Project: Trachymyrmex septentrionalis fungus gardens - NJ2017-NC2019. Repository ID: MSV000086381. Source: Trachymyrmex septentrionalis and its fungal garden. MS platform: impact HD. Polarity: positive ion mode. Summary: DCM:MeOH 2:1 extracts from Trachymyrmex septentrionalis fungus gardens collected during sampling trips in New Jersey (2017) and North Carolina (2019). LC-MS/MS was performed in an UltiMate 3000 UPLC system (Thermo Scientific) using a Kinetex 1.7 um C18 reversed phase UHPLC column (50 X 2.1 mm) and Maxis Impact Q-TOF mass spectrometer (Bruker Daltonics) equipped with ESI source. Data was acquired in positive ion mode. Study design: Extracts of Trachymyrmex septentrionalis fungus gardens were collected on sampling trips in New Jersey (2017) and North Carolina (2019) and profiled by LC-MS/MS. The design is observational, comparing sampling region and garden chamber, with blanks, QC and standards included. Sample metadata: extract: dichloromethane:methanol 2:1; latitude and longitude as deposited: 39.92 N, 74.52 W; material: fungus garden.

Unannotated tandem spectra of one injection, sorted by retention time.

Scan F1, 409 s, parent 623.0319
m_z=289.931; intensity=61
m_z=291.927; intensity=43
m_z=329.949; intensity=37
m_z=331.945; intensity=103
m_z=351.951; intensity=60
m_z=353.948; intensity=43
m_z=393.964; intensity=191
m_z=413.971; intensity=144
m_z=415.968; intensity=143
m_z=455.982; intensity=175
m_z=457.980; intensity=58
m_z=475.991; intensity=192
m_z=477.985; intensity=363
m_z=478.987; intensity=38
m_z=540.004; intensity=944
m_z=541.005; intensity=88
m_z=558.015; intensity=316
m_z=623.032; intensity=1000

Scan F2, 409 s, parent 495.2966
m_z=95.057; intensity=37
m_z=109.074; intensity=33
m_z=147.094; intensity=32
m_z=240.254; intensity=323
m_z=241.257; intensity=64
m_z=244.246; intensity=39
m_z=268.286; intensity=526
m_z=269.289; intensity=109
m_z=272.283; intensity=52
m_z=282.304; intensity=40
m_z=296.319; intensity=347
m_z=297.327; intensity=67
m_z=455.345; intensity=125
m_z=478.533; intensity=99
m_z=479.537; intensity=58
m_z=493.341; intensity=44
m_z=493.383; intensity=54
m_z=495.295; intensity=1000

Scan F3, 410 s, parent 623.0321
m_z=289.932; intensity=43
m_z=303.221; intensity=62
m_z=329.947; intensity=40
m_z=331.945; intensity=94
m_z=351.952; intensity=76
m_z=353.948; intensity=41
m_z=393.963; intensity=182
m_z=413.972; intensity=122
m_z=415.968; intensity=130
m_z=455.984; intensity=180
m_z=457.979; intensity=61
m_z=475.990; intensity=182
m_z=477.986; intensity=339
m_z=478.984; intensity=46
m_z=540.004; intensity=878
m_z=541.006; intensity=86
m_z=558.016; intensity=308
m_z=623.032; intensity=1000

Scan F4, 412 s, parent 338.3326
m_z=83.053; intensity=112
m_z=93.041; intensity=79
m_z=95.056; intensity=80
m_z=97.071; intensity=215
m_z=100.047; intensity=133
m_z=107.057; intensity=82
m_z=109.074; intensity=96
m_z=121.075; intensity=122
m_z=125.070; intensity=80
m_z=135.093; intensity=157
m_z=139.090; intensity=81
m_z=149.109; intensity=93
m_z=163.127; intensity=95
m_z=256.250; intensity=75
m_z=284.282; intensity=1000
m_z=285.287; intensity=78
m_z=296.320; intensity=79
m_z=338.332; intensity=180

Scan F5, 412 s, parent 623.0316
m_z=287.937; intensity=42
m_z=289.931; intensity=65
m_z=331.945; intensity=104
m_z=351.951; intensity=73
m_z=353.948; intensity=58
m_z=393.963; intensity=201
m_z=413.970; intensity=130
m_z=415.968; intensity=146
m_z=455.983; intensity=192
m_z=457.979; intensity=63
m_z=475.990; intensity=219
m_z=477.985; intensity=341
m_z=478.986; intensity=52
m_z=540.004; intensity=933
m_z=541.008; intensity=112
m_z=558.015; intensity=333
m_z=620.437; intensity=53
m_z=623.032; intensity=1000

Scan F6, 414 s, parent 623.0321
m_z=289.932; intensity=61
m_z=331.944; intensity=102
m_z=351.951; intensity=77
m_z=353.949; intensity=46
m_z=373.957; intensity=44
m_z=393.964; intensity=194
m_z=413.971; intensity=102
m_z=415.966; intensity=119
m_z=455.983; intensity=157
m_z=457.980; intensity=61
m_z=475.991; intensity=181
m_z=477.986; intensity=349
m_z=540.004; intensity=941
m_z=541.007; intensity=90
m_z=558.015; intensity=300
m_z=620.438; intensity=76
m_z=621.443; intensity=51
m_z=623.031; intensity=1000

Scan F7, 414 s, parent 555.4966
m_z=85.034; intensity=521
m_z=86.038; intensity=29
m_z=95.056; intensity=21
m_z=154.064; intensity=25
m_z=172.079; intensity=24
m_z=282.303; intensity=20
m_z=296.320; intensity=593
m_z=297.323; intensity=119
m_z=300.314; intensity=56
m_z=423.353; intensity=22
m_z=534.597; intensity=86
m_z=535.602; intensity=34
m_z=552.423; intensity=21
m_z=552.606; intensity=1000
m_z=553.402; intensity=34
m_z=553.609; intensity=489

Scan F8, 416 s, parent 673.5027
m_z=83.055; intensity=10
m_z=123.089; intensity=13
m_z=135.092; intensity=11
m_z=163.129; intensity=11
m_z=180.155; intensity=11
m_z=184.054; intensity=20
m_z=187.129; intensity=12
m_z=313.266; intensity=23
m_z=319.215; intensity=161
m_z=320.214; intensity=25
m_z=321.222; intensity=11
m_z=375.243; intensity=92
m_z=376.249; intensity=18
m_z=377.261; intensity=16
m_z=411.361; intensity=12
m_z=670.485; intensity=24
m_z=671.488; intensity=350
m_z=673.503; intensity=1000

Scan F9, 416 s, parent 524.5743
m_z=95.055; intensity=17
m_z=107.057; intensity=14
m_z=135.091; intensity=14
m_z=219.194; intensity=21
m_z=237.207; intensity=40
m_z=240.252; intensity=13
m_z=268.287; intensity=358
m_z=269.292; intensity=76
m_z=272.283; intensity=37
m_z=282.303; intensity=25
m_z=296.320; intensity=348
m_z=297.324; intensity=74
m_z=298.325; intensity=15
m_z=300.315; intensity=45
m_z=506.565; intensity=109
m_z=507.573; intensity=34
m_z=522.595; intensity=270
m_z=524.575; intensity=1000

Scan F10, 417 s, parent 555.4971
m_z=85.034; intensity=183
m_z=112.060; intensity=20
m_z=296.320; intensity=612
m_z=297.323; intensity=133
m_z=300.316; intensity=73
m_z=301.318; intensity=21
m_z=534.597; intensity=95
m_z=535.599; intensity=48
m_z=552.606; intensity=1000
m_z=553.395; intensity=28
m_z=553.609; intensity=564

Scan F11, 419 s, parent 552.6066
m_z=85.036; intensity=19
m_z=97.071; intensity=12
m_z=109.073; intensity=14
m_z=112.059; intensity=12
m_z=282.301; intensity=21
m_z=296.321; intensity=522
m_z=297.323; intensity=135
m_z=298.331; intensity=16
m_z=300.315; intensity=56
m_z=301.314; intensity=12
m_z=324.353; intensity=19
m_z=534.597; intensity=81
m_z=535.598; intensity=34
m_z=549.447; intensity=514
m_z=550.450; intensity=331
m_z=550.591; intensity=100
m_z=550.622; intensity=99
m_z=552.606; intensity=1000

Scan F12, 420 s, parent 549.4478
m_z=159.097; intensity=8
m_z=179.085; intensity=10
m_z=221.095; intensity=8
m_z=267.261; intensity=10
m_z=268.286; intensity=13
m_z=282.303; intensity=11
m_z=294.308; intensity=10
m_z=296.321; intensity=302
m_z=297.323; intensity=47
m_z=298.331; intensity=8
m_z=300.315; intensity=30
m_z=324.351; intensity=11
m_z=534.594; intensity=39
m_z=535.599; intensity=8
m_z=546.411; intensity=13
m_z=547.395; intensity=41
m_z=547.432; intensity=42
m_z=549.447; intensity=1000

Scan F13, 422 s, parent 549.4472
m_z=119.060; intensity=14
m_z=179.084; intensity=10
m_z=267.257; intensity=11
m_z=268.284; intensity=14
m_z=282.301; intensity=34
m_z=293.198; intensity=19
m_z=296.320; intensity=483
m_z=297.323; intensity=85
m_z=300.317; intensity=35
m_z=324.352; intensity=15
m_z=534.591; intensity=87
m_z=535.598; intensity=24
m_z=546.414; intensity=23
m_z=546.456; intensity=28
m_z=547.428; intensity=79
m_z=547.535; intensity=10
m_z=549.447; intensity=1000

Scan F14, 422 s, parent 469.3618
m_z=95.057; intensity=50
m_z=121.075; intensity=30
m_z=135.094; intensity=43
m_z=149.109; intensity=30
m_z=161.108; intensity=40
m_z=203.014; intensity=39
m_z=212.220; intensity=101
m_z=215.088; intensity=30
m_z=240.252; intensity=58
m_z=268.286; intensity=42
m_z=296.320; intensity=91
m_z=297.323; intensity=33
m_z=431.421; intensity=35
m_z=450.491; intensity=45
m_z=466.530; intensity=323
m_z=467.340; intensity=61
m_z=467.531; intensity=190
m_z=469.360; intensity=1000

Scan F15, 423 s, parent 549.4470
m_z=123.090; intensity=11
m_z=133.077; intensity=14
m_z=179.084; intensity=16
m_z=268.288; intensity=13
m_z=282.307; intensity=11
m_z=293.198; intensity=29
m_z=294.304; intensity=10
m_z=296.320; intensity=485
m_z=297.323; intensity=75
m_z=300.314; intensity=56
m_z=301.317; intensity=14
m_z=534.597; intensity=86
m_z=535.598; intensity=27
m_z=546.420; intensity=21
m_z=546.464; intensity=16
m_z=547.356; intensity=21
m_z=547.429; intensity=99
m_z=549.447; intensity=1000

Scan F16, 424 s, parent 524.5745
m_z=95.057; intensity=103
m_z=97.073; intensity=79
m_z=109.073; intensity=66
m_z=121.075; intensity=91
m_z=123.091; intensity=67
m_z=135.092; intensity=135
m_z=149.110; intensity=113
m_z=163.126; intensity=58
m_z=219.194; intensity=224
m_z=237.206; intensity=275
m_z=268.287; intensity=353
m_z=269.289; intensity=66
m_z=296.320; intensity=333
m_z=297.325; intensity=65
m_z=473.431; intensity=79
m_z=506.564; intensity=114
m_z=522.595; intensity=278
m_z=524.574; intensity=1000

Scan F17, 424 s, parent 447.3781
m_z=95.056; intensity=228
m_z=107.058; intensity=187
m_z=133.077; intensity=195
m_z=135.093; intensity=209
m_z=139.051; intensity=181
m_z=145.078; intensity=313
m_z=147.093; intensity=287
m_z=149.110; intensity=172
m_z=157.080; intensity=486
m_z=159.095; intensity=565
m_z=171.097; intensity=172
m_z=173.112; intensity=398
m_z=175.091; intensity=216
m_z=253.180; intensity=178
m_z=393.344; intensity=1000
m_z=394.347; intensity=412
m_z=411.356; intensity=452
m_z=412.360; intensity=215

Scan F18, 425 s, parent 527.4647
m_z=95.057; intensity=35
m_z=97.072; intensity=32
m_z=135.092; intensity=41
m_z=149.110; intensity=50
m_z=219.193; intensity=48
m_z=237.207; intensity=94
m_z=268.287; intensity=439
m_z=269.291; intensity=103
m_z=272.282; intensity=53
m_z=296.320; intensity=410
m_z=297.323; intensity=104
m_z=300.314; intensity=38
m_z=506.566; intensity=97
m_z=507.566; intensity=54
m_z=524.407; intensity=60
m_z=524.574; intensity=1000
m_z=525.395; intensity=97
m_z=525.578; intensity=501

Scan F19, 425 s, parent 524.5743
m_z=83.055; intensity=13
m_z=95.058; intensity=12
m_z=97.072; intensity=11
m_z=135.091; intensity=16
m_z=217.179; intensity=13
m_z=254.267; intensity=16
m_z=268.287; intensity=307
m_z=269.293; intensity=70
m_z=272.283; intensity=19
m_z=282.305; intensity=21
m_z=296.320; intensity=321
m_z=297.322; intensity=62
m_z=300.313; intensity=39
m_z=506.563; intensity=69
m_z=507.569; intensity=44
m_z=521.415; intensity=13
m_z=522.594; intensity=295
m_z=524.574; intensity=1000

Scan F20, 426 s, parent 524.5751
m_z=95.055; intensity=14
m_z=97.073; intensity=11
m_z=107.058; intensity=10
m_z=109.074; intensity=13
m_z=121.074; intensity=13
m_z=268.287; intensity=370
m_z=269.290; intensity=88
m_z=272.283; intensity=46
m_z=282.303; intensity=13
m_z=296.320; intensity=380
m_z=297.323; intensity=83
m_z=300.317; intensity=31
m_z=506.564; intensity=103
m_z=507.565; intensity=31
m_z=521.419; intensity=13
m_z=522.418; intensity=13
m_z=522.595; intensity=295
m_z=524.574; intensity=1000

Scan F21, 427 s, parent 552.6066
m_z=109.072; intensity=14
m_z=248.221; intensity=12
m_z=260.223; intensity=27
m_z=268.286; intensity=13
m_z=282.302; intensity=18
m_z=296.320; intensity=523
m_z=297.324; intensity=129
m_z=298.328; intensity=16
m_z=300.314; intensity=63
m_z=301.319; intensity=22
m_z=324.353; intensity=12
m_z=534.596; intensity=74
m_z=535.602; intensity=40
m_z=549.406; intensity=13
m_z=549.452; intensity=41
m_z=550.456; intensity=25
m_z=550.622; intensity=99
m_z=552.606; intensity=1000

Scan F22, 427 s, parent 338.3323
m_z=72.049; intensity=53
m_z=81.038; intensity=13
m_z=83.055; intensity=13
m_z=93.039; intensity=16
m_z=95.055; intensity=19
m_z=142.100; intensity=17
m_z=149.109; intensity=18
m_z=156.116; intensity=26
m_z=256.251; intensity=32
m_z=338.333; intensity=1000

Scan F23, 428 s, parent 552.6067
m_z=109.073; intensity=14
m_z=260.224; intensity=18
m_z=282.304; intensity=19
m_z=296.320; intensity=509
m_z=297.323; intensity=120
m_z=298.327; intensity=14
m_z=300.316; intensity=39
m_z=301.320; intensity=11
m_z=534.594; intensity=85
m_z=535.596; intensity=26
m_z=549.446; intensity=46
m_z=550.447; intensity=26
m_z=550.593; intensity=71
m_z=550.625; intensity=79
m_z=552.606; intensity=1000

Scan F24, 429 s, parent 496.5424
m_z=95.058; intensity=26
m_z=111.089; intensity=20
m_z=137.072; intensity=22
m_z=233.027; intensity=56
m_z=240.254; intensity=236
m_z=241.256; intensity=35
m_z=244.249; intensity=25
m_z=268.287; intensity=401
m_z=269.292; intensity=109
m_z=272.285; intensity=33
m_z=282.301; intensity=20
m_z=296.320; intensity=200
m_z=297.323; intensity=51
m_z=300.314; intensity=25
m_z=478.531; intensity=79
m_z=493.345; intensity=27
m_z=494.563; intensity=542
m_z=496.542; intensity=1000

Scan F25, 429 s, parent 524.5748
m_z=71.052; intensity=11
m_z=95.056; intensity=14
m_z=121.075; intensity=11
m_z=254.270; intensity=19
m_z=259.046; intensity=12
m_z=268.287; intensity=404
m_z=269.291; intensity=62
m_z=272.282; intensity=40
m_z=282.304; intensity=19
m_z=296.320; intensity=388
m_z=297.325; intensity=85
m_z=300.314; intensity=57
m_z=477.352; intensity=13
m_z=506.562; intensity=96
m_z=507.566; intensity=42
m_z=521.373; intensity=10
m_z=522.594; intensity=324
m_z=524.574; intensity=1000

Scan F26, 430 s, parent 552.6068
m_z=260.222; intensity=19
m_z=268.288; intensity=16
m_z=282.303; intensity=28
m_z=296.320; intensity=500
m_z=297.323; intensity=124
m_z=298.330; intensity=18
m_z=300.313; intensity=41
m_z=301.317; intensity=16
m_z=324.352; intensity=13
m_z=534.594; intensity=71
m_z=535.598; intensity=33
m_z=549.362; intensity=11
m_z=549.414; intensity=14
m_z=550.445; intensity=10
m_z=550.622; intensity=102
m_z=552.606; intensity=1000

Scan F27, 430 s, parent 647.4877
m_z=123.090; intensity=23
m_z=184.052; intensity=38
m_z=191.087; intensity=18
m_z=313.260; intensity=29
m_z=333.194; intensity=26
m_z=335.210; intensity=152
m_z=336.214; intensity=24
m_z=389.223; intensity=24
m_z=391.239; intensity=65
m_z=392.245; intensity=26
m_z=477.352; intensity=18
m_z=504.367; intensity=28
m_z=533.377; intensity=22
m_z=547.397; intensity=18
m_z=644.464; intensity=49
m_z=644.517; intensity=34
m_z=645.471; intensity=169
m_z=647.485; intensity=1000

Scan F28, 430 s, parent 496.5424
m_z=109.073; intensity=29
m_z=121.076; intensity=22
m_z=233.028; intensity=39
m_z=240.253; intensity=258
m_z=241.259; intensity=44
m_z=254.272; intensity=18
m_z=268.287; intensity=391
m_z=269.289; intensity=64
m_z=272.280; intensity=30
m_z=296.320; intensity=230
m_z=297.324; intensity=45
m_z=300.315; intensity=18
m_z=478.533; intensity=106
m_z=479.533; intensity=25
m_z=493.359; intensity=26
m_z=494.428; intensity=18
m_z=494.562; intensity=571
m_z=496.541; intensity=1000

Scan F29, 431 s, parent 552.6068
m_z=268.289; intensity=13
m_z=282.304; intensity=22
m_z=294.304; intensity=12
m_z=296.320; intensity=582
m_z=297.323; intensity=130
m_z=298.325; intensity=12
m_z=300.314; intensity=57
m_z=534.596; intensity=85
m_z=535.598; intensity=43
m_z=549.362; intensity=12
m_z=549.468; intensity=13
m_z=550.599; intensity=77
m_z=550.622; intensity=86
m_z=552.606; intensity=1000

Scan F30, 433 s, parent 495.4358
m_z=233.030; intensity=14
m_z=240.255; intensity=200
m_z=241.258; intensity=53
m_z=244.250; intensity=22
m_z=254.269; intensity=15
m_z=268.287; intensity=277
m_z=269.292; intensity=44
m_z=272.284; intensity=23
m_z=296.319; intensity=172
m_z=297.323; intensity=43
m_z=300.314; intensity=19
m_z=478.532; intensity=99
m_z=479.536; intensity=21
m_z=492.406; intensity=16
m_z=493.229; intensity=15
m_z=493.353; intensity=14
m_z=493.417; intensity=20
m_z=495.434; intensity=1000
